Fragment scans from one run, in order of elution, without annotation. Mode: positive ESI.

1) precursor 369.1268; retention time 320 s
290.2036=0.05
305.1391=0.04
307.1745=0.07
308.2088=0.10
322.0810=0.03
323.0916=0.09
324.1270=0.06
325.1362=0.08
333.0759=0.12
350.1092=0.24
351.0876=1.00
352.0093=0.12

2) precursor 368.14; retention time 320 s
305.1307=0.06
306.0988=0.06
307.1550=0.05
308.0610=0.06
321.0755=0.07
322.0882=0.10
323.1329=0.09
324.0912=0.10
332.0713=0.12
332.9762=0.06
338.0673=0.05
349.1252=0.36
350.0410=1.00
351.0703=0.24

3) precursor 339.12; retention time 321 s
275.0773=0.03
277.0574=0.07
278.1122=0.03
279.1370=0.04
293.1952=0.10
294.1454=0.04
295.1777=0.14
303.0757=0.11
304.2155=0.03
309.0162=0.06
311.1279=0.04
320.1311=0.09
321.0235=1.00
322.0713=0.17

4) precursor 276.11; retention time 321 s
202.1403=0.05
214.1565=0.06
216.1091=0.11
220.1078=0.05
230.1021=0.15
230.9841=0.07
232.0575=0.17
232.8590=0.06
234.0719=0.05
240.0335=0.06
240.9184=0.07
248.1015=0.11
258.0955=1.00
259.1158=0.18

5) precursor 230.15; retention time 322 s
95.9713=0.10
96.8850=0.15
111.0292=0.10
112.0153=0.13
113.9729=0.45
126.0239=0.22
153.0511=0.09
170.0180=0.20
184.0974=0.08
188.0599=0.11
194.1241=0.25
202.1136=0.11
212.1023=1.00
213.0676=0.13

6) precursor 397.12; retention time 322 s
334.9285=0.07
337.1911=0.03
351.0480=0.13
352.2235=0.04
353.0584=0.11
361.1417=0.14
367.1230=0.04
369.1566=0.03
378.1861=0.07
379.0568=1.00
380.0564=0.15

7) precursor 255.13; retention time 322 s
193.2287=0.06
194.1542=0.04
195.1341=0.06
196.1178=0.04
208.2069=0.05
209.0612=0.11
210.1097=0.05
211.0624=0.07
219.0611=0.10
225.1228=0.07
227.0249=0.10
236.1049=0.13
236.9877=1.00
237.9660=0.09

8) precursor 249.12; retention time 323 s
97.9055=0.04
176.1941=0.04
188.2079=0.05
189.1349=0.07
203.0683=0.16
204.0976=0.05
205.1130=0.11
216.9582=0.04
219.0502=0.04
220.1842=0.04
221.0253=0.09
230.1664=0.15
231.0009=1.00
232.2019=0.09

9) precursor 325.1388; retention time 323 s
263.0783=0.06
265.1479=0.04
268.0975=0.41
269.2229=0.34
277.1636=0.03
279.1190=0.20
281.0918=0.13
289.1421=0.12
295.1198=0.07
297.0877=0.08
307.0889=1.00
308.0793=0.16

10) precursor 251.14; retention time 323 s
189.0465=0.15
191.0222=0.07
193.1330=0.05
195.1609=0.04
205.0420=0.16
205.9026=0.06
207.1549=0.05
214.9719=0.06
221.1557=0.08
223.0493=0.12
232.0663=0.05
233.0556=1.00
234.0605=0.13
251.1400=0.49

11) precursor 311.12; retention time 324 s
237.0242=0.04
249.1057=0.04
250.9354=0.05
263.2296=0.03
265.0238=0.15
266.1364=0.03
266.9844=0.14
275.0722=0.10
281.2155=0.04
283.0842=0.06
293.0831=1.00
294.0447=0.14

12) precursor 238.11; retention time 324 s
123.9093=0.05
177.9971=0.06
192.0094=1.00
194.0950=0.07
202.2117=0.03
208.1130=0.04
220.1042=0.57
221.1152=0.06

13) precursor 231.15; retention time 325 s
114.0632=0.07
114.9951=0.08
127.0005=0.06
170.9444=0.13
185.1115=0.16
187.0582=0.21
188.0771=0.05
189.0373=0.10
195.2083=0.06
198.1843=0.05
201.0270=0.07
203.0577=0.17
213.0007=1.00
214.1062=0.15

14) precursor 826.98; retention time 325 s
336.1776=0.07
427.1245=0.08
437.1863=0.08
441.0679=0.07
641.2461=0.10
722.6418=0.08
738.3608=0.14
747.0038=0.07
765.4575=0.12
782.4033=0.08
783.1381=0.21
790.0206=0.12
808.1310=1.00
809.2474=0.75

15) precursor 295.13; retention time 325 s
230.1349=0.06
233.1425=0.13
234.1173=0.07
235.2055=0.07
248.1306=0.08
249.1528=0.16
250.1449=0.13
251.0916=0.15
259.0402=0.09
265.1005=0.09
267.1063=0.05
276.0907=0.25
277.0742=1.00
277.9644=0.14

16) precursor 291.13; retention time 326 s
230.1607=0.05
245.0988=0.14
246.1256=0.04
247.1227=0.10
248.0681=0.03
261.1484=0.09
263.0346=0.04
272.0978=0.13
273.0468=1.00
274.1053=0.11

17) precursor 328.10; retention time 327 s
264.0567=0.04
265.1195=0.04
266.1452=0.04
268.1198=0.07
282.1393=0.15
283.0717=0.04
284.2727=0.10
292.0961=0.14
293.1853=0.04
298.1769=0.05
300.2065=0.05
309.0759=0.04
310.0854=1.00
310.9884=0.20

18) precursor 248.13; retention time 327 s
190.0450=0.06
202.0379=0.12
202.9898=0.03
204.0702=0.11
205.1202=0.22
206.1176=0.06
212.0337=0.05
216.0237=0.16
217.1275=0.04
218.1293=0.05
220.1920=0.14
230.1093=0.63
231.0155=0.16
248.1308=1.00

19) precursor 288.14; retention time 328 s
151.0703=0.04
168.0981=0.45
234.0923=0.12
242.1048=0.06
243.1510=0.03
244.1211=0.06
252.1500=0.29
258.0262=0.03
269.1427=0.04
270.1416=1.00
270.9844=0.13

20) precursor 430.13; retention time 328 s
367.0007=0.08
368.0595=0.06
369.1992=0.05
370.1601=0.06
384.1164=0.09
385.1550=0.13
386.2097=0.09
394.1018=0.15
394.9980=0.14
400.0372=0.05
411.1101=0.22
412.1320=1.00
413.0641=0.35
420.9079=0.05

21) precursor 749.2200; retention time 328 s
361.0540=0.09
544.0377=0.08
562.2486=0.09
654.5563=0.08
669.1617=0.13
687.4355=0.11
689.2318=0.08
696.2711=0.12
703.0360=0.11
705.2883=0.12
713.0801=0.20
730.3701=0.12
731.0912=1.00
732.1887=0.17

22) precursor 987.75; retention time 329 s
305.3094=0.17
589.2092=0.19
615.1627=0.18
683.0573=0.21
688.9642=0.27
772.1075=0.23
777.8074=0.52
895.0685=0.20
922.3732=0.25
925.1349=0.27
927.1742=0.31
943.2923=0.19
951.3602=0.35
969.0680=1.00

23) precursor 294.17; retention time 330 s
206.0552=0.04
220.1656=0.03
230.0642=0.14
232.0886=0.06
234.1104=0.07
248.1033=0.15
249.1110=0.05
250.1223=0.12
258.1180=0.09
264.2089=0.05
266.1545=0.03
275.2391=0.07
276.0733=1.00
277.0569=0.13

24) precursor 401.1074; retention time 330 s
337.1174=0.05
339.1828=0.09
340.2769=0.05
341.1901=0.05
355.0250=0.12
356.0963=0.09
357.1074=0.13
365.0015=0.19
366.1005=0.07
371.0256=0.06
373.2045=0.04
382.1146=0.15
383.0207=1.00
384.0668=0.23

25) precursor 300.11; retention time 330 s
236.1923=0.05
238.1763=0.06
239.1537=0.05
240.1250=0.17
253.1811=0.09
254.0904=0.13
255.1175=0.08
256.0653=0.13
257.1218=0.06
264.0650=0.13
270.1556=0.06
281.0710=0.32
282.0558=1.00
282.9395=0.13

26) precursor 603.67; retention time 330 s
514.0791=0.04
523.5718=0.04
541.0004=0.08
549.1372=0.05
557.0024=0.04
559.2289=0.15
560.2496=0.11
567.2180=0.16
568.0253=0.16
569.2558=0.08
574.2386=0.10
585.0316=1.00
586.1097=0.68
594.0357=0.06

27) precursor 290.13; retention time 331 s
151.1479=0.04
168.0537=0.29
169.1345=0.06
230.0917=0.05
231.1705=0.05
234.2164=0.12
244.1321=0.14
245.0123=0.07
246.1232=0.09
252.1691=0.17
254.1615=0.06
271.1114=0.16
272.0750=1.00
273.0968=0.17

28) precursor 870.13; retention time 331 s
317.7989=0.14
324.0684=0.12
458.2636=0.16
472.2503=0.13
498.2314=0.17
513.2944=0.30
600.0613=0.13
663.2961=0.14
707.3669=0.18
825.2800=0.12
834.1981=0.46
851.0956=1.00
852.0082=0.43
852.5229=0.32

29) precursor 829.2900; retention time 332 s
365.8219=0.12
421.3004=0.07
446.8297=0.09
579.2942=0.12
639.2045=0.09
669.1470=0.09
683.0123=0.07
749.1337=0.10
756.6324=0.08
775.0402=0.12
784.8700=0.10
810.8272=1.00
811.5609=0.41
819.9028=0.15

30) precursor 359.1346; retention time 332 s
297.0818=0.07
299.1867=0.06
299.9857=0.03
313.0149=0.16
314.0553=0.08
315.0929=0.12
316.0296=0.05
323.0969=0.16
323.9434=0.04
329.2161=0.06
331.0681=0.04
340.2783=0.21
341.1064=1.00
342.0432=0.33

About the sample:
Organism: Ircinia campana
Acquired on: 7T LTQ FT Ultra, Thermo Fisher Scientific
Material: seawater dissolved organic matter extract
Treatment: inhalant reef water
Setting: near-shore hard bottom reef
Method: reverse phase LC, positive ESI, FT-ICR
Title: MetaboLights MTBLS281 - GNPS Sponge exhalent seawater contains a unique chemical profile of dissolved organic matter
